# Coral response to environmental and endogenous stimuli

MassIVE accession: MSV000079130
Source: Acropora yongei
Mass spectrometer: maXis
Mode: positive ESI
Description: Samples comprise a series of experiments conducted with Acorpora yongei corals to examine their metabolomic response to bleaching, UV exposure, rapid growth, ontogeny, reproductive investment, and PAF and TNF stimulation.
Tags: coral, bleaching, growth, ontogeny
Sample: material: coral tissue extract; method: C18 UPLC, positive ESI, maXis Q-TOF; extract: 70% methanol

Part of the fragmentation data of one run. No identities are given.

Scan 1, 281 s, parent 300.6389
235.129 (10000) 253.139 (6367) 107.084 (4414) 154.059 (4246) 113.985 (4133) 221.118 (4077) 234.111 (4023) 254.145 (4023) 200.099 (3967) 255.124 (3911) 142.077 (3687) 271.139 (3687) 222.134 (3630) 280.104 (3630) 220.100 (3574) 220.125 (3521) 222.235 (3521) 241.128 (3521) 159.975 (3408) 244.130 (3408) 253.207 (3408)

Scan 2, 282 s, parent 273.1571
231.142 (10000) 149.135 (6147) 244.134 (5615) 253.137 (5400) 109.102 (3796) 170.962 (3796) 142.020 (3743) 172.040 (3584) 235.943 (3584) 216.120 (3530) 166.058 (3477) 149.086 (3423) 154.075 (3423) 178.094 (3423) 188.084 (3423) 211.950 (3423) 262.143 (3423) 105.067 (3369) 203.100 (3369) 264.138 (3369) 150.001 (3315) 159.147 (3315)

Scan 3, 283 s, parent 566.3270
184.076 (10000) 125.000 (2150) 185.074 (1919) 277.177 (1785) 351.213 (1632) 333.181 (1421) 271.138 (1324) 191.076 (1248) 375.101 (1209) 388.148 (1190) 157.103 (1152) 278.183 (1132) 439.921 (1132) 203.182 (1113) 431.184 (1113) 335.196 (1094) 448.313 (1094) 224.106 (1075) 312.884 (1075) 440.877 (1075) 165.095 (1056) 267.083 (1036)

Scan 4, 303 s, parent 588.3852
184.073 (10000) 405.296 (2417) 173.075 (1973) 450.945 (1973) 296.001 (1945) 72.074 (1694) 213.051 (1666) 398.853 (1639) 123.078 (1611) 344.876 (1611) 349.273 (1583) 185.079 (1444) 493.825 (1444) 207.135 (1417) 429.220 (1389) 133.077 (1361) 513.102 (1333) 517.285 (1333) 245.121 (1306) 349.203 (1306) 483.137 (1306) 329.246 (1278)

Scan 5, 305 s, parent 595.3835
305.212 (10000) 379.248 (5137) 104.106 (3384) 411.924 (2386) 577.349 (2327) 439.181 (2206) 411.276 (2175) 380.249 (2145) 267.118 (2024) 123.111 (1934) 502.282 (1934) 593.315 (1934) 135.114 (1873) 378.101 (1873) 137.057 (1722) 280.197 (1661) 193.978 (1631) 323.143 (1631) 395.154 (1631) 263.177 (1602) 414.894 (1602) 117.090 (1571)

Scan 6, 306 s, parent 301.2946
240.234 (10000) 218.218 (2491) 131.085 (2252) 156.057 (2252) 189.045 (2115) 123.080 (2083) 109.097 (1946) 184.082 (1912) 204.916 (1912) 230.868 (1809) 153.085 (1775) 231.055 (1741) 184.176 (1707) 217.073 (1638) 156.002 (1604) 195.909 (1604) 115.074 (1501) 187.925 (1467) 198.912 (1433) 236.949 (1399) 163.037 (1365) 237.105 (1365)

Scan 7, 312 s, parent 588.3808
184.073 (10000) 141.092 (1243) 375.139 (1243) 375.941 (1225) 107.963 (1170) 453.844 (1170) 135.003 (1152) 360.986 (1152) 339.083 (1097) 177.162 (1078) 350.901 (1042) 369.260 (1042) 105.032 (1024) 211.029 (1024) 227.052 (1005) 424.885 (1005) 184.099 (987) 509.349 (987) 479.409 (969) 113.057 (951) 469.728 (951) 550.277 (951)

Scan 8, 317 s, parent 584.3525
184.072 (10000) 365.202 (1328) 424.885 (1218) 417.858 (1144) 420.405 (1144) 196.034 (1125) 323.121 (1125) 293.105 (1107) 98.919 (1052) 209.078 (1052) 378.875 (1015) 297.877 (978) 508.810 (978) 435.846 (959) 399.183 (922) 185.077 (904) 213.086 (904) 301.101 (904) 399.255 (886) 425.907 (886) 500.108 (886) 469.063 (867)

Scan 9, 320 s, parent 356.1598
275.120 (10000) 156.036 (7690) 194.093 (3452) 293.055 (3345) 200.042 (3257) 228.053 (3203) 131.000 (2754) 165.041 (2379) 279.037 (2379) 311.071 (2272) 217.045 (2147) 313.148 (1860) 252.125 (1699) 161.131 (1664) 119.089 (1538) 117.066 (1467) 185.041 (1431) 263.098 (1360) 147.030 (1342) 189.013 (1342) 294.060 (1342) 183.041 (1323)

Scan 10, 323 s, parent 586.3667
184.071 (10000) 185.071 (1692) 385.281 (1661) 337.074 (1128) 329.167 (1036) 420.344 (960) 418.844 (945) 284.874 (930) 211.156 (915) 435.290 (900) 301.139 (854) 311.087 (854) 279.166 (839) 325.168 (839) 113.057 (808) 358.223 (808) 548.784 (793) 583.340 (793) 164.124 (778) 288.922 (778) 502.126 (778) 185.993 (747)

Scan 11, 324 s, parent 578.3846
560.354 (10000) 561.358 (4517) 560.416 (4445) 104.107 (4123) 184.071 (3584) 195.875 (2187) 421.058 (2079) 185.152 (2044) 262.145 (2008) 132.098 (1972) 283.080 (1972) 393.178 (1972) 509.875 (1972) 447.196 (1936) 562.345 (1936) 339.219 (1901) 367.797 (1901) 237.109 (1865) 265.018 (1865) 393.060 (1865) 401.202 (1865) 465.257 (1865)

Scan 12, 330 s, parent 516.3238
184.073 (10000) 124.997 (1532) 185.078 (1147) 457.221 (921) 138.072 (667) 235.145 (658) 397.404 (648) 337.048 (630) 514.392 (602) 107.084 (564) 143.003 (536) 161.132 (536) 181.027 (536) 289.261 (536) 323.164 (536) 150.132 (526) 384.454 (526) 315.359 (517) 345.020 (517) 104.104 (508) 186.069 (508) 143.084 (489)

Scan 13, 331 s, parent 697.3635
480.808 (10000) 169.090 (9019) 461.906 (8595) 309.177 (8031) 245.193 (7184) 275.041 (7043) 570.297 (7043) 456.022 (6902) 482.866 (6902) 495.330 (6902) 635.078 (6902) 200.146 (6761) 511.152 (6620) 546.823 (6482) 695.560 (6341) 237.102 (6199) 252.094 (6199) 279.162 (6058) 512.868 (6058) 577.333 (6058) 611.813 (6058) 234.157 (5917)

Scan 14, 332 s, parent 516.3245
184.074 (10000) 124.998 (2170) 171.100 (1848) 173.140 (1501) 261.205 (1501) 122.102 (1478) 258.082 (1478) 163.017 (1432) 230.967 (1385) 197.055 (1362) 222.778 (1362) 168.074 (1339) 329.022 (1339) 104.105 (1293) 332.896 (1293) 498.299 (1293) 312.996 (1271) 445.720 (1271) 153.026 (1224) 331.033 (1224) 333.238 (1224) 253.049 (1178)

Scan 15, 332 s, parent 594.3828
468.255 (10000) 469.264 (5415) 201.130 (3284) 132.101 (3167) 386.224 (3137) 486.836 (2693) 302.221 (2249) 478.921 (2101) 356.218 (1893) 394.912 (1864) 463.220 (1864) 398.861 (1835) 132.123 (1804) 303.256 (1804) 331.119 (1804) 405.282 (1804) 594.382 (1804) 104.102 (1716) 351.208 (1716) 449.239 (1716) 237.142 (1686) 470.267 (1656)

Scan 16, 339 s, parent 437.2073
230.926 (10000) 297.898 (9265) 414.984 (9265) 321.921 (9120) 397.204 (8974) 264.160 (8829) 349.981 (8829) 266.897 (8679) 349.214 (8679) 254.911 (8530) 304.867 (8530) 158.112 (8090) 171.026 (7944) 289.116 (7944) 323.892 (7944) 370.210 (7944) 231.891 (7795) 234.148 (7795) 301.070 (7650) 177.088 (7500) 229.192 (7500) 303.120 (7209)

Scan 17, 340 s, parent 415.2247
119.085 (10000) 135.079 (2240) 107.085 (1777) 120.087 (1533) 133.065 (714) 196.115 (539) 326.259 (501) 223.096 (493) 293.344 (493) 111.039 (478) 326.159 (478) 352.861 (478) 199.125 (471) 319.259 (471) 178.030 (456) 108.086 (448) 222.909 (448) 163.078 (440) 92.055 (425) 155.104 (425) 202.074 (417) 296.162 (417)

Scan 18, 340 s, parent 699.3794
437.192 (10000) 544.847 (3487) 303.239 (3109) 358.158 (2815) 308.159 (2396) 416.241 (2353) 557.288 (2269) 493.901 (2228) 144.088 (2185) 358.660 (2185) 377.269 (2142) 135.051 (2059) 141.073 (2059) 309.156 (2059) 337.147 (2059) 176.152 (2017) 438.210 (2017) 123.041 (1975) 539.314 (1975) 189.124 (1933) 311.069 (1933) 453.172 (1933)

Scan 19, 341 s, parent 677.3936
437.188 (10000) 675.349 (8696) 243.213 (5923) 175.150 (3281) 438.200 (3184) 147.114 (3152) 261.221 (3120) 634.216 (2517) 335.261 (2452) 163.111 (2357) 262.229 (2292) 587.062 (2229) 123.078 (2134) 109.099 (2102) 163.059 (2070) 379.030 (2039) 133.104 (1975) 517.050 (1910) 177.169 (1879) 440.187 (1879) 354.269 (1752) 565.990 (1720)

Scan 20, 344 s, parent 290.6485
184.072 (10000) 124.998 (8535) 240.102 (7285) 181.027 (4507) 180.954 (4419) 112.990 (3369) 166.061 (3325) 162.948 (3174) 104.105 (3130) 205.047 (3130) 149.032 (2646) 136.929 (2231) 182.026 (2167) 185.055 (2057) 139.005 (1904) 181.056 (1882) 210.963 (1882) 236.980 (1772) 129.024 (1729) 185.074 (1729) 163.014 (1532) 233.087 (1488)

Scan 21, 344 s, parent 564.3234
146.981 (10000) 505.232 (6055) 381.239 (3267) 359.257 (1719) 506.232 (1617) 360.263 (1251) 382.246 (1251) 159.116 (905) 105.069 (895) 93.066 (885) 131.083 (651) 197.120 (651) 161.134 (641) 135.116 (620) 157.103 (620) 297.126 (620) 129.056 (590) 396.072 (590) 277.144 (580) 507.255 (580) 104.104 (570) 203.045 (570)

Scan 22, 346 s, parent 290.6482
240.101 (10000) 184.074 (8335) 125.000 (7808) 158.042 (5522) 181.025 (4666) 198.968 (3381) 276.105 (3381) 185.128 (3142) 159.110 (3096) 214.912 (3000) 211.023 (2905) 248.097 (2905) 217.992 (2856) 274.916 (2856) 175.031 (2761) 233.902 (2761) 271.092 (2761) 95.087 (2715) 104.106 (2666) 236.982 (2666) 98.973 (2620) 107.088 (2620)

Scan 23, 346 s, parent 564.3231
146.981 (10000) 505.234 (6147) 359.248 (3230) 561.303 (2429) 204.041 (2274) 506.232 (1938) 381.241 (1912) 222.093 (1835) 386.139 (1705) 248.103 (1654) 125.002 (1602) 216.983 (1602) 382.234 (1576) 381.324 (1525) 189.095 (1499) 246.070 (1447) 267.216 (1447) 302.076 (1447) 349.166 (1447) 461.184 (1447) 375.043 (1421) 235.139 (1395)

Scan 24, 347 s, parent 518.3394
184.073 (10000) 185.076 (2856) 246.039 (1964) 287.123 (1863) 265.012 (1837) 515.315 (1683) 125.001 (1632) 357.663 (1608) 311.255 (1454) 461.244 (1403) 309.240 (1353) 316.138 (1301) 363.134 (1301) 389.235 (1250) 293.051 (1224) 321.204 (1148) 362.883 (1148) 385.072 (1148) 432.861 (1148) 433.304 (1148) 221.115 (1122) 342.895 (1122)

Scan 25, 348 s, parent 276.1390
156.035 (10000) 131.002 (7734) 147.028 (5137) 98.973 (3354) 227.022 (3262) 158.997 (3113) 170.954 (2871) 211.977 (2810) 119.085 (2778) 149.014 (2629) 184.068 (2266) 229.069 (2266) 131.021 (2145) 239.108 (2114) 228.952 (2085) 191.020 (1993) 152.945 (1934) 208.918 (1934) 100.017 (1903) 217.038 (1903) 241.193 (1903) 94.015 (1843)

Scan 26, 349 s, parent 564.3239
505.232 (10000) 104.107 (4202) 506.241 (2629) 358.951 (1907) 107.961 (1830) 354.223 (1804) 447.318 (1779) 507.246 (1753) 261.106 (1649) 391.243 (1572) 397.924 (1572) 429.823 (1521) 562.317 (1521) 117.068 (1495) 377.227 (1469) 209.070 (1443) 105.110 (1392) 173.078 (1392) 176.996 (1392) 146.983 (1366) 155.086 (1340) 293.180 (1315)

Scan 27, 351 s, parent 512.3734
104.106 (10000) 132.101 (3575) 241.197 (2715) 237.151 (2646) 150.137 (2406) 241.059 (2302) 419.267 (2165) 243.177 (2131) 189.165 (2097) 163.106 (2061) 427.963 (2061) 263.158 (2027) 319.824 (1993) 392.874 (1959) 414.164 (1959) 204.093 (1924) 219.016 (1924) 296.885 (1822) 361.216 (1788) 435.215 (1788) 336.260 (1752) 441.490 (1752)

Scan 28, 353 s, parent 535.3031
104.109 (10000) 275.233 (8303) 374.785 (8087) 533.278 (8087) 132.099 (7982) 307.165 (7771) 143.082 (7661) 245.957 (7555) 369.058 (7239) 459.242 (7023) 195.098 (6918) 149.093 (6812) 335.834 (6707) 527.320 (6596) 292.901 (6491) 334.883 (6385) 139.080 (6174) 340.166 (6174) 265.099 (6064) 415.341 (6064) 429.848 (6064) 319.021 (5959)

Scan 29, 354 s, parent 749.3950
579.704 (10000) 621.357 (8690) 539.144 (7142) 609.852 (6904) 437.299 (6667) 158.962 (6550) 629.755 (6550) 339.183 (5953) 619.776 (5832) 383.165 (5716) 391.220 (5357) 339.143 (5240) 331.754 (5000) 643.761 (5000) 579.282 (4881) 606.824 (4762) 447.323 (4643) 537.805 (4643) 735.840 (4525) 369.066 (4287) 690.432 (4168) 265.051 (4049)

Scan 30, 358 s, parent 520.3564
184.073 (10000) 125.002 (1183) 185.077 (1087) 331.163 (448) 355.892 (382) 247.129 (376) 333.133 (370) 500.335 (370) 337.284 (346) 339.305 (346) 504.184 (346) 362.356 (341) 415.206 (341) 123.114 (334) 251.123 (334) 164.020 (316) 195.002 (311) 321.161 (311) 399.852 (305) 502.338 (305)

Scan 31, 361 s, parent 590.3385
531.244 (10000) 146.981 (8896) 407.255 (4812) 385.275 (4705) 405.300 (4060) 184.074 (3979) 532.246 (3440) 406.302 (3171) 209.079 (2581) 305.214 (1963) 408.255 (1963) 378.821 (1854) 223.161 (1827) 221.121 (1720) 121.099 (1693) 191.147 (1639) 231.209 (1613) 173.017 (1586) 360.146 (1586) 386.275 (1586) 436.258 (1559) 349.273 (1505)

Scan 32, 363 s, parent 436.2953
282.279 (10000) 264.268 (8755) 362.242 (2856) 283.284 (2306) 265.271 (2266) 155.011 (1448) 418.261 (1113) 391.161 (1059) 363.252 (965) 136.015 (911) 94.069 (885) 266.267 (872) 284.279 (872) 305.249 (872) 143.111 (831) 328.940 (831) 138.063 (804) 178.056 (804) 373.124 (791) 232.920 (778) 243.175 (778) 322.225 (778)

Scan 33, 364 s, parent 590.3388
531.251 (10000) 104.106 (9019) 532.249 (4841) 531.321 (1693) 184.073 (1661) 105.108 (1630) 534.242 (1345) 385.271 (1250) 183.103 (1202) 280.937 (965) 373.018 (965) 407.255 (965) 185.076 (949) 445.190 (949) 353.208 (934) 532.422 (934) 533.253 (918) 459.262 (902) 147.980 (854) 169.087 (854) 232.082 (854) 396.056 (854)

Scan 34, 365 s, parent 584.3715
525.282 (10000) 526.284 (3362) 368.744 (1708) 425.276 (1498) 184.074 (1464) 527.286 (1272) 368.190 (1202) 487.113 (1185) 502.050 (1132) 367.192 (1097) 217.155 (1063) 582.831 (1063) 151.068 (1046) 498.218 (1046) 107.965 (1028) 251.131 (1028) 278.893 (1011) 270.282 (993) 317.076 (993) 547.367 (993) 169.084 (941) 481.260 (941)

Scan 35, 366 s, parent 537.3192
156.034 (10000) 102.108 (8747) 339.186 (7998) 349.240 (7998) 129.051 (7872) 178.107 (7872) 463.273 (7746) 327.908 (7626) 201.003 (7374) 447.179 (7374) 361.341 (7248) 477.285 (6751) 281.101 (6625) 323.147 (6499) 187.107 (6373) 200.146 (6373) 206.969 (6373) 104.104 (6247) 145.101 (6247) 294.135 (6247) 479.256 (6247) 379.135 (6121)

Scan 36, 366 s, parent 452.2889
311.257 (10000) 280.265 (3679) 312.261 (2487) 306.370 (1995) 428.993 (1891) 227.151 (1840) 162.920 (1581) 211.049 (1581) 152.045 (1554) 331.221 (1554) 367.183 (1554) 146.104 (1503) 235.127 (1503) 370.884 (1503) 289.955 (1477) 185.922 (1450) 198.054 (1450) 436.312 (1425) 309.124 (1399) 181.024 (1373) 314.162 (1373) 389.274 (1348)

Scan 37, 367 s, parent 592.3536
146.981 (10000) 387.288 (4758) 409.271 (3474) 533.262 (2891) 388.289 (2098) 184.073 (1525) 110.022 (1078) 534.271 (1066) 505.206 (1032) 104.106 (986) 486.060 (963) 173.031 (837) 425.271 (814) 535.278 (803) 129.071 (723) 193.103 (723) 237.115 (723) 314.240 (711) 214.169 (677) 239.132 (677) 533.340 (677) 240.103 (665)

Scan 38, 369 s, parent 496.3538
184.072 (10000) 223.090 (2524) 111.049 (2173) 357.399 (1729) 151.151 (1519) 183.151 (1449) 202.060 (1449) 197.078 (1401) 185.076 (1285) 401.393 (1285) 365.184 (1262) 406.200 (1262) 460.803 (1262) 316.810 (1238) 163.070 (1215) 463.311 (1215) 193.117 (1191) 320.875 (1191) 399.900 (1168) 249.167 (1145) 213.049 (1121) 266.111 (1121)

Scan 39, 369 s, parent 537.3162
535.287 (10000) 279.858 (9607) 342.847 (9224) 181.082 (8963) 293.204 (8963) 369.310 (8831) 404.810 (8831) 239.083 (8311) 235.093 (8055) 111.079 (7795) 335.203 (7795) 104.102 (7662) 307.929 (7402) 359.890 (7142) 409.049 (7142) 422.861 (7142) 443.278 (7142) 197.070 (7014) 449.336 (6886) 293.132 (6626) 535.322 (6626) 274.893 (6493)

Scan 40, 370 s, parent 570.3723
184.073 (10000) 146.980 (1946) 185.075 (1254) 363.289 (931) 509.254 (627) 207.998 (618) 437.872 (602) 323.870 (552) 289.239 (519) 161.130 (511) 440.930 (511) 258.113 (486) 552.384 (486) 334.165 (478) 424.889 (478) 364.271 (445) 186.076 (437) 311.154 (437) 428.816 (437) 201.164 (429) 318.062 (429) 568.324 (429)

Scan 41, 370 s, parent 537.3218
195.102 (10000) 476.489 (8502) 365.134 (7997) 104.104 (7873) 335.194 (7873) 340.143 (7873) 205.087 (7750) 385.275 (7497) 302.104 (7374) 380.174 (7374) 107.082 (7250) 521.399 (7250) 169.082 (7127) 519.252 (7127) 236.135 (6874) 251.125 (6874) 378.810 (6874) 424.832 (6751) 250.964 (6498) 271.114 (6375) 304.221 (6251) 426.236 (6251)

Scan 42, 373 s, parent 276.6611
149.024 (10000) 184.073 (3140) 237.931 (1920) 225.078 (1860) 149.049 (1769) 197.070 (1769) 200.995 (1769) 124.997 (1677) 167.034 (1677) 134.941 (1647) 194.036 (1586) 274.276 (1586) 159.115 (1525) 161.054 (1525) 224.102 (1494) 238.902 (1494) 211.061 (1464) 213.953 (1464) 137.097 (1433) 195.912 (1403) 236.940 (1403) 133.100 (1372)

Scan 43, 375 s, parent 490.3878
104.107 (10000) 274.929 (2903) 202.063 (2627) 180.075 (2510) 296.060 (2510) 437.202 (2510) 375.247 (2431) 390.287 (2392) 309.135 (2353) 419.166 (2353) 236.144 (2313) 292.897 (2313) 265.180 (2236) 309.912 (2236) 340.180 (2236) 303.177 (2196) 401.198 (2196) 431.272 (2196) 247.166 (2157) 355.216 (2157) 405.218 (2157) 340.884 (2118)

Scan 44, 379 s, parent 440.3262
266.284 (10000) 284.292 (5508) 267.286 (3555) 364.259 (1927) 104.105 (1385) 167.104 (1157) 182.126 (940) 147.121 (819) 285.970 (819) 326.033 (819) 268.297 (795) 231.143 (783) 155.010 (759) 233.190 (747) 125.127 (699) 381.164 (699) 98.984 (687) 247.150 (687) 263.093 (687) 295.160 (687) 376.431 (687) 339.160 (674)

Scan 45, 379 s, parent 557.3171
313.273 (10000) 239.235 (6172) 314.271 (3093) 95.085 (1770) 123.115 (1404) 113.131 (1180) 139.148 (1132) 141.160 (1116) 257.168 (1116) 163.070 (1085) 264.985 (1069) 125.134 (1037) 245.009 (1021) 334.878 (1005) 146.073 (989) 179.177 (989) 257.250 (989) 511.224 (941) 99.113 (925) 143.146 (909) 151.143 (909) 299.983 (893)

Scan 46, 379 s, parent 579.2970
353.264 (10000) 230.995 (2073) 341.046 (1425) 149.021 (1283) 433.212 (1171) 482.306 (1171) 354.268 (1129) 554.298 (1100) 249.006 (1002) 445.673 (1002) 207.038 (973) 451.211 (973) 250.028 (945) 198.968 (931) 382.105 (903) 477.136 (903) 277.147 (875) 507.375 (875) 109.024 (861) 353.192 (861) 267.137 (847) 326.008 (832)

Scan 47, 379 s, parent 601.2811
104.106 (10000) 131.089 (9376) 325.156 (9220) 344.030 (9220) 378.968 (9220) 483.164 (8908) 553.184 (8752) 151.075 (8596) 369.272 (8596) 423.240 (8596) 453.197 (8596) 95.089 (8440) 242.997 (8440) 336.209 (8440) 293.050 (8128) 171.018 (7972) 269.089 (7811) 394.082 (7655) 430.226 (7655) 457.187 (7655) 490.227 (7655) 417.879 (7499)

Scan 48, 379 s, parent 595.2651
365.198 (10000) 105.110 (9866) 514.685 (9324) 343.222 (9190) 139.073 (8923) 104.106 (8649) 99.105 (8515) 516.118 (8381) 477.732 (7432) 483.364 (7432) 493.104 (7432) 323.179 (7030) 354.189 (6896) 463.725 (6896) 153.055 (6756) 300.980 (6756) 334.208 (6756) 345.172 (6756) 467.177 (6756) 520.290 (6756) 535.222 (6756) 326.169 (6622)

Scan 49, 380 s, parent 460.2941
417.236 (10000) 176.992 (8169) 120.965 (3577) 418.242 (2654) 337.268 (1897) 195.004 (863) 136.929 (777) 177.994 (757) 399.227 (706) 266.285 (656) 451.216 (530) 252.926 (515) 338.276 (500) 290.938 (494) 400.227 (490) 419.243 (479) 210.973 (459) 154.944 (424) 146.998 (363) 196.975 (363) 194.899 (358) 180.000 (353)

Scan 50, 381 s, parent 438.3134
266.285 (10000) 267.288 (1821) 284.295 (1760) 155.010 (533) 364.261 (483) 285.299 (346)

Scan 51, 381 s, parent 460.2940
417.237 (10000) 176.992 (7407) 145.996 (2494) 120.966 (2438) 337.275 (2251) 418.241 (2235) 195.003 (1959) 399.228 (1603) 266.284 (939) 308.950 (850) 267.284 (753) 151.083 (745) 435.204 (729) 443.262 (704) 338.271 (648) 419.246 (640) 451.210 (599) 420.231 (583) 282.087 (575) 216.986 (567) 234.907 (534) 220.057 (518)

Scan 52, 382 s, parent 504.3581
445.269 (10000) 104.106 (3655) 446.275 (1931) 146.979 (1048) 105.112 (919) 400.183 (467) 319.053 (438) 325.154 (438) 174.947 (424) 268.930 (424) 446.341 (416) 443.383 (409) 283.087 (402) 326.954 (402) 417.290 (395) 106.063 (388) 233.048 (388) 453.201 (388) 157.103 (381) 124.074 (373) 151.146 (373) 307.089 (373)

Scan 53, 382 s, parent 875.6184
438.296 (10000) 439.299 (4226) 420.285 (1449) 440.301 (1129) 155.007 (829) 127.038 (652) 504.349 (630) 618.295 (620) 363.065 (586) 460.278 (586) 149.059 (575) 267.298 (575) 421.280 (575) 198.049 (553) 389.297 (531) 437.095 (531) 493.318 (531) 147.081 (520) 191.021 (520) 444.255 (509) 526.306 (509) 529.259 (509)

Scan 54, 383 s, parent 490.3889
104.105 (10000) 132.100 (3091) 105.107 (771) 133.103 (638) 401.303 (578) 291.105 (512) 252.147 (458) 488.245 (452) 178.104 (385) 442.188 (385) 240.111 (379) 358.158 (379) 488.283 (372) 192.158 (359) 175.149 (352) 279.192 (352) 322.892 (345) 403.313 (319) 469.222 (319) 160.098 (312) 349.254 (312) 345.260 (306)

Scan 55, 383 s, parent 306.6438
136.929 (10000) 210.967 (6030) 154.939 (5811) 240.098 (5776) 172.949 (5303) 121.101 (4919) 228.980 (4507) 192.956 (4475) 229.977 (4316) 195.969 (4221) 213.978 (3840) 105.107 (3682) 247.992 (3396) 255.101 (2603) 184.074 (2571) 125.000 (2507) 291.159 (2253) 251.094 (2158) 233.980 (2126) 95.087 (2095) 213.089 (2095) 215.925 (2095)

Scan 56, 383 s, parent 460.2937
417.238 (10000) 176.992 (5776) 195.000 (2949) 145.997 (2917) 418.238 (2856) 399.233 (2279) 434.206 (2250) 139.075 (2097) 188.922 (2097) 110.105 (1915) 364.959 (1824) 174.084 (1793) 219.104 (1763) 451.215 (1763) 123.080 (1732) 301.104 (1671) 419.308 (1642) 419.237 (1611) 260.180 (1581) 338.262 (1581) 338.303 (1581) 357.071 (1581)

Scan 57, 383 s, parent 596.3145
207.997 (10000) 389.302 (3994) 535.282 (2135) 120.965 (1226) 209.002 (1095) 390.303 (1095) 411.283 (1005) 509.261 (859) 146.980 (829) 282.034 (633) 119.081 (613) 145.100 (547) 247.958 (422) 412.282 (417) 536.277 (417) 429.293 (407) 526.219 (407) 184.071 (382) 167.072 (357) 506.030 (357) 203.133 (347) 186.079 (331)

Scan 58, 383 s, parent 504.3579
445.267 (10000) 446.271 (3049) 104.107 (2839) 193.086 (1934) 447.279 (1464) 106.066 (1428) 247.128 (1376) 210.976 (1306) 324.163 (1150) 487.341 (1132) 362.916 (1080) 105.105 (1063) 367.057 (1063) 277.137 (1028) 334.103 (1028) 267.932 (993) 333.001 (993) 421.511 (975) 502.339 (975) 124.076 (941) 176.995 (941) 333.197 (941)

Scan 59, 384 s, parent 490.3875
104.107 (10000) 132.100 (4188) 397.062 (2671) 306.028 (2455) 428.053 (2455) 124.049 (2167) 428.321 (2022) 251.124 (1986) 488.316 (1986) 233.107 (1949) 314.299 (1914) 291.910 (1841) 313.273 (1841) 319.198 (1806) 340.278 (1806) 392.909 (1733) 389.068 (1697) 411.176 (1661) 181.120 (1625) 377.257 (1625) 186.006 (1588) 261.136 (1588)

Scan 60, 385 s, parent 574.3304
184.072 (10000) 389.303 (8032) 390.310 (2542) 185.075 (2036) 173.020 (989) 227.181 (989) 315.268 (904) 186.077 (885) 363.209 (780) 185.131 (685) 174.027 (657) 120.092 (637) 91.080 (619) 135.116 (609) 137.127 (609) 105.069 (599) 203.219 (599) 127.069 (590) 165.171 (580) 359.207 (580) 119.086 (561) 231.137 (561)

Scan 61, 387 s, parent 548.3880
184.072 (10000) 287.119 (2360) 263.152 (2330) 284.716 (1888) 386.475 (1888) 192.934 (1799) 261.112 (1799) 124.998 (1711) 153.046 (1711) 175.002 (1711) 376.911 (1681) 379.283 (1681) 476.312 (1681) 371.214 (1652) 391.295 (1652) 200.975 (1622) 385.842 (1622) 208.142 (1564) 361.239 (1564) 385.095 (1534) 136.111 (1504) 326.084 (1504)

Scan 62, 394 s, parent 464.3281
292.300 (10000) 310.311 (4839) 293.304 (3176) 390.281 (1619) 446.298 (1619) 311.316 (1405) 391.267 (1160) 293.149 (1145) 155.009 (1053) 124.015 (1023) 293.027 (992) 149.032 (977) 369.842 (962) 312.318 (947) 98.986 (931) 110.091 (931) 244.875 (931) 375.258 (931) 362.867 (916) 198.993 (886) 124.085 (870) 372.269 (870)

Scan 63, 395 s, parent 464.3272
292.300 (10000) 310.309 (8901) 390.276 (5024) 293.304 (3911) 311.314 (3813) 391.279 (2307) 95.084 (1522) 446.302 (1342) 323.226 (1227) 330.881 (1194) 320.897 (1179) 155.011 (1080) 372.108 (1080) 404.282 (1080) 139.038 (1064) 223.090 (1064) 315.197 (1047) 335.194 (1047) 353.025 (1031) 209.036 (1015) 447.306 (1015) 198.060 (949)
